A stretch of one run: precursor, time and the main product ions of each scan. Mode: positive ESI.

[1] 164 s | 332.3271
332.3287   1000
240.2663   324
91.0557   187
251.2025   89
227.0745   87
308.2215   86
225.0374   83
191.1110   73
224.1222   73
307.0742   65
259.0727   21

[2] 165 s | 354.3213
354.3172   1000
331.3075   753
313.2923   424
95.0168   284
125.0702   168
333.2982   168
349.3145   156
324.3256   153
332.2993   145
243.2148   124
129.0729   114
99.0609   111
231.2105   111
275.2401   105
303.2291   100
345.1990   100
313.1729   97
113.0772   95
285.0096   95
117.0780   94
352.3526   83
183.1571   82

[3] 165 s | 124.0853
124.0864   1000
123.0920   154

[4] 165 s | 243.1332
109.1023   1000
110.0700   978
209.1470   622
225.1428   411
183.9826   378
227.2018   278
218.1859   122

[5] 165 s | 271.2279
271.2239   1000
90.0559   455
235.2043   326
95.0490   215
227.0623   194
210.1030   179
253.1277   179
225.2278   154
232.1501   136
233.0812   125

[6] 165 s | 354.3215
331.3005   1000
354.3205   757
332.3019   254
313.2880   181
147.0842   75
349.3119   71
295.2808   68
183.0997   57
178.1067   56
113.0731   53
325.3231   53
77.0260   52
101.0428   52
225.1577   50
135.1033   50
127.0955   49
245.2243   48
111.0600   47
285.2516   47
121.0733   44
275.0724   44
99.0642   43

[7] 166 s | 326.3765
326.3766   1000
310.3186   282
211.1261   129
221.1528   110
285.1552   107
96.0876   99
311.3032   95
285.2518   94
268.0446   92
136.1045   87
231.2053   85
309.2007   83
269.1522   82
95.0165   73
236.9809   70
219.2104   65
285.2749   58
257.1911   55
307.2248   42
224.1911   38
227.9817   23
96.0440   18

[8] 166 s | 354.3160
354.3153   1000
331.3015   432
332.3069   161
99.0640   121
349.3170   114
313.2881   101
314.2850   66
131.0872   64
252.2152   60
98.0540   54
132.0918   54
77.0074   52
97.0986   52
325.3217   50
307.1093   48
227.1387   47
338.3631   47
156.1288   45
147.0811   44
117.0703   42
251.2665   41
118.0774   40

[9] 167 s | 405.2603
405.2632   1000
115.0745   145
172.1008   108
156.0778   96
371.3331   80
291.0428   76
258.2033   68
186.1101   64
232.9626   32
387.3187   32
175.9857   18
401.8755   18

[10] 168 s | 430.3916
430.3872   1000
311.2946   923
312.2984   507
243.0799   74
313.2960   69
394.2604   51
411.3676   50
371.1009   48
407.2966   48
409.7460   48
309.2631   46
428.3589   46

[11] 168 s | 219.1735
219.1718   1000
200.0966   200
81.9858   38

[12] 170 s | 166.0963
166.0952   1000
124.0862   334
125.0805   140

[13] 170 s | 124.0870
124.0873   1000
123.0935   111
124.0363   105
123.9969   20
123.1149   12

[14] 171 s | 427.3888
324.3240   1000
325.3301   357
427.3865   283
311.2959   68

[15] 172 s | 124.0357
124.0395   1000
105.9543   337
101.9789   109

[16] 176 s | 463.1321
223.0675   1000
299.0586   1000
297.0881   792
300.0658   688
301.0636   589
298.0820   520
356.0663   420
207.0318   398
281.0489   377
361.2921   342
225.0622   303
224.0813   277
371.1047   273
358.2974   260
265.0190   234
341.0156   221
283.0433   216
355.0853   208
163.0785   199
373.1224   199
334.1964   173
266.9227   169

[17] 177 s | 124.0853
124.0860   1000
94.1312   7

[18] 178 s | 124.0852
124.0867   1000
124.0370   149
123.0916   87

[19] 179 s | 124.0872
124.0862   1000
84.0440   21

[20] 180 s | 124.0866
124.0877   1000
124.0404   102
123.0880   39
123.0593   22
123.9688   20

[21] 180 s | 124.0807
124.0862   1000
124.0379   100
123.0903   37

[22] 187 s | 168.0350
151.0099   1000
125.0878   917
166.0950   417
150.0666   400
151.0927   333
109.0641   292

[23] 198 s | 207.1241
207.1205   1000
166.0999   498
165.1133   489
149.0702   95
178.1350   79
148.0950   60
191.0936   47
141.9270   42
150.0858   34
158.8735   25

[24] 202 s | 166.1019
124.0865   1000
148.0849   285
125.0898   185
84.0457   121

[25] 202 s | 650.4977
650.4977   1000
462.3517   185
292.2235   64
231.1649   61
233.1734   50
647.3608   39
348.0336   37
219.1594   35
463.3576   32
648.3378   32
385.2297   31
429.3034   31
295.1041   30
381.2750   29
293.2205   28
299.1596   28
438.2965   28
124.0887   27
367.2712   27
567.4105   27
559.2885   26
491.3417   25

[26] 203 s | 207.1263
207.1247   1000
165.1104   411
124.0849   194
166.1009   181
189.1121   121
165.0728   85
148.0848   74
149.0861   63

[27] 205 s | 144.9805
121.9663   1000
144.9812   604
104.0446   271
131.9597   188
85.0380   145
103.9549   142
100.1080   64

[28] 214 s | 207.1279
165.1145   1000
148.0911   410
166.0950   243
146.0573   229
165.0724   114

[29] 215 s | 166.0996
166.0978   1000
124.0875   180
126.0688   37
83.0616   30
148.0874   24
123.0906   21
125.0649   19
83.1161   14

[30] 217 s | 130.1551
130.1581   1000
85.0412   165

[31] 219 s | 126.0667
125.0887   1000
126.0685   886
126.0255   83
125.3690   28
125.2873   20
126.1715   19
125.4023   12

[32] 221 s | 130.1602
130.1588   1000
85.0420   119
87.0186   74

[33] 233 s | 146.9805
123.9634   1000
146.9822   741
105.9536   188
103.0487   137
130.0144   134

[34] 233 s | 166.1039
124.0878   1000
148.0818   222
120.0820   164
107.0632   141
125.0678   137
149.0201   93
125.0888   86

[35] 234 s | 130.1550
130.1578   1000
102.0933   72
84.0827   33

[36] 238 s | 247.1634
124.0868   1000
247.1628   455
148.0866   62
206.1458   59
125.0901   52
207.1453   52
180.1038   41

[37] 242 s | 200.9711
200.9704   1000
177.9606   349
106.0640   274
142.9327   171
161.0746   153
182.9536   153
157.9731   134
137.9671   131
155.9743   106
185.1427   84

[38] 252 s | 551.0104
115.9619   1000
168.9333   630
272.8052   622
152.9883   613
467.9881   613
528.4921   563
117.9615   538
437.8714   529
321.9204   521
249.9321   513
114.9668   454
411.9518   437
425.9364   420
184.9441   412
260.0635   412
431.9440   412
544.9767   412
378.8783   395
415.7867   386
299.9262   370
381.0155   370
307.0020   361

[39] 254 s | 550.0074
115.9613   1000
508.9760   791
526.9979   727
509.9931   546
506.8551   523
133.9671   512
454.9422   506
421.9813   436
299.9396   430
202.9716   419
328.9778   395
319.9463   372
215.0940   343
370.9740   343
518.5095   343
196.9528   337
543.9863   337
117.9566   331
523.9657   331
238.9562   326
295.9121   326
95.0105   320

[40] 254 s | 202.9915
197.9909   1000
158.9817   821
178.9668   666
198.9656   524
113.9737   488
188.0040   416
179.9878   351
151.9872   339
161.9533   333
177.9735   333
131.9713   298
136.9837   262
177.9513   250
161.9926   208
169.9717   208
137.0358   119
174.9153   119

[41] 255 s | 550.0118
115.9594   1000
95.0115   695
133.9705   616
526.9883   387
227.9278   361
321.9279   351
339.9330   301
527.9833   301
247.9303   298
151.9812   295
131.9770   285
299.7910   248
530.9973   242
408.9077   238
101.0546   229
296.9263   229
442.8360   229
274.9513   222
264.7857   215
268.0034   215
300.9192   209
482.0458   205

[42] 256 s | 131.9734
131.9739   1000
113.9635   397
86.1026   203
116.9668   179
117.9567   162
89.9597   150
118.9670   143
120.9660   137
103.9450   135
104.9530   114
115.9688   91
121.9710   91
117.9740   86

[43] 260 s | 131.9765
113.9649   1000
131.9748   857
86.0947   215
124.9675   150
121.9593   140
122.0119   135
90.9082   62

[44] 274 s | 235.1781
235.1788   1000
86.0987   222
170.9470   59
210.9529   52
193.9360   40
87.0968   39
101.0589   35
153.9731   31
99.9850   30
163.0021   29
154.0184   28
224.8784   26
192.9406   26
194.9398   19

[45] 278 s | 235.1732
86.0982   1000
229.9516   319
207.0598   292
192.9596   285
150.9315   250
210.9621   250
212.9603   231
217.1618   231
125.0249   227
151.9331   196
220.1085   192
117.9951   177
228.9771   135

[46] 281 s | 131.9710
131.9745   1000
103.0943   413
122.0198   312
87.0430   296
113.9638   254
114.9653   254

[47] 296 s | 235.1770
235.1790   1000
86.0958   101
210.9615   43
190.0521   39
212.9670   36
217.1064   34
203.9416   33
225.0363   26
231.9432   18
211.9354   17
209.0560   16
207.0522   14
218.1241   12
216.2706   10

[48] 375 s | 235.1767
235.1806   1000
86.0965   202
217.1448   46
217.1057   42
152.0419   36
194.9834   35
103.0722   34
195.0544   34
187.1565   33
207.0554   33
172.1023   27
231.9298   26
125.0304   24
210.9509   24

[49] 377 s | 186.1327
186.1288   1000
163.1129   917
181.1291   674
181.9447   330
126.9319   307
167.1108   302
117.9762   219
127.0962   219
146.1020   214
169.0920   209
164.1138   191
163.9420   172
150.8186   93

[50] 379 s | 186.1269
163.1115   1000
181.1238   401
145.1011   224
169.0818   180
128.9524   147
99.0616   133
129.0859   119
145.9242   119
165.1140   116
181.9720   108
118.8942   58
170.7959   55

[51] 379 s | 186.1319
163.1144   1000
181.1218   979
186.1297   789
181.9530   226
145.1027   165
146.9622   145
126.9646   133
182.1247   119
173.0220   113
135.0891   101
127.0885   93
177.0143   58

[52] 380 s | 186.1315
163.1149   1000
186.1327   822
181.1283   323
182.1372   251
164.1155   237
135.0923   172
145.0409   160
109.0636   133
135.9913   127
138.1070   121
149.0607   121
145.1016   119
127.0954   104

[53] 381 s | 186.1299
163.1132   1000
186.1312   801
181.1246   541
127.0933   245
164.1152   125
177.0264   109
183.1342   109
182.1266   104
145.1064   96
145.9294   90
93.0362   82
114.9825   47

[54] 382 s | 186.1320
163.1161   1000
181.1258   192
125.0933   151
93.0401   148
143.0793   144
101.9635   111
145.1000   111
118.9419   100
181.9456   92
164.1149   89
154.0630   81
171.1014   81
134.0726   70

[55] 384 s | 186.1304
186.1287   1000
163.1159   721
181.1261   256
145.1036   209
127.0933   166
164.1182   141
140.1416   73
182.1211   62
117.9834   42
121.0729   40
181.9518   38
162.9305   30

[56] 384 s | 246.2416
246.2440   1000
124.0878   120
228.2369   86
127.0730   83
163.0202   83
169.0849   77
129.1060   71
168.1124   67
215.0854   61
196.9588   51
123.0767   49
227.1870   44
144.0043   25
144.9999   24

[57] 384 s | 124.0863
124.0880   1000
124.0415   390

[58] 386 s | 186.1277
163.1145   1000
186.1290   794
181.1269   550
145.1003   235
164.1201   143
165.1090   100
107.0545   92
135.0834   72
135.1164   64
153.9579   64
99.0629   61
127.0965   60
183.1282   57
128.0983   52
163.9383   48
182.1259   48
117.0763   41

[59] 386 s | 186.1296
163.1140   1000
186.1292   320
181.1238   286
145.1052   96
182.1214   93
164.1166   69
135.0809   59
153.0616   44

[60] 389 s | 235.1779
235.1797   1000
86.0971   254
106.0301   33
111.0483   31
99.9847   26

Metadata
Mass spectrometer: maXis
Study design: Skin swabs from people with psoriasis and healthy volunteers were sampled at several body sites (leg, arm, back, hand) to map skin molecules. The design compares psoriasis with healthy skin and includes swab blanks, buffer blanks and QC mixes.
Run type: blank
Project: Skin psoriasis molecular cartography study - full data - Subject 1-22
